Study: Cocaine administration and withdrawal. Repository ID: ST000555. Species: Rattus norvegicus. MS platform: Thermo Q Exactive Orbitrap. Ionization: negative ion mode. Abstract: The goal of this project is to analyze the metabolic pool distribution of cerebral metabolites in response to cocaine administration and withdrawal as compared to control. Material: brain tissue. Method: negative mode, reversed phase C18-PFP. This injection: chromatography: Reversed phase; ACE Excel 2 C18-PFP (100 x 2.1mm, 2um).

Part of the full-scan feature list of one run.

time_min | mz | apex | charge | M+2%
5.30 | 906.3 | 1.2e4 | - | -
5.30 | 741.8 | 9.6e3 | - | -
5.30 | 564.2 | 8.6e3 | - | -
5.30 | 761.7 | 7.5e3 | - | -
5.30 | 155.1 | 6.6e3 | - | -
5.31 | 392.7 | 3.1e4 | - | -
5.31 | 828.6 | 2.7e4 | - | -
5.31 | 427.2 | 2.6e4 | - | -
5.31 | 285.2 | 2.0e4 | - | -
5.31 | 508.4 | 1.9e4 | - | -
5.31 | 466.2 | 1.9e4 | - | -
5.31 | 897.2 | 1.9e4 | - | -
5.31 | 447.4 | 1.5e4 | - | -
5.31 | 536.5 | 1.4e4 | - | -
5.31 | 319.3 | 1.4e4 | - | -
5.31 | 938.2 | 1.3e4 | - | -
5.31 | 704.6 | 1.0e4 | - | -
5.31 | 537.4 | 1.0e4 | - | -
5.31 | 459.6 | 9.9e3 | - | -
5.31 | 562.5 | 9.5e3 | - | -
5.31 | 857.5 | 2.6e4 | - | -
5.31 | 557.1 | 2.4e4 | - | -
5.31 | 936.3 | 2.2e4 | - | -
5.31 | 915.4 | 2.2e4 | - | -
5.31 | 912.2 | 1.9e4 | - | -
5.31 | 407.2 | 1.5e4 | - | -
5.31 | 289.3 | 1.5e4 | - | -
5.31 | 375.3 | 1.5e4 | - | -
5.31 | 635.5 | 1.2e4 | - | -
5.31 | 560.6 | 1.1e4 | - | -
5.31 | 377.1 | 9.4e3 | - | -
5.31 | 413.2 | 7.5e3 | - | -
5.31 | 628.6 | 6.5e3 | - | -
5.32 | 832.8 | 3.3e4 | - | -
5.32 | 831.8 | 2.0e4 | - | -
5.32 | 389.2 | 1.8e4 | - | -
5.32 | 221.3 | 1.5e4 | - | -
5.33 | 899.3 | 3.4e4 | - | -
5.33 | 948.7 | 3.3e4 | - | -
5.33 | 482.7 | 2.6e4 | - | -
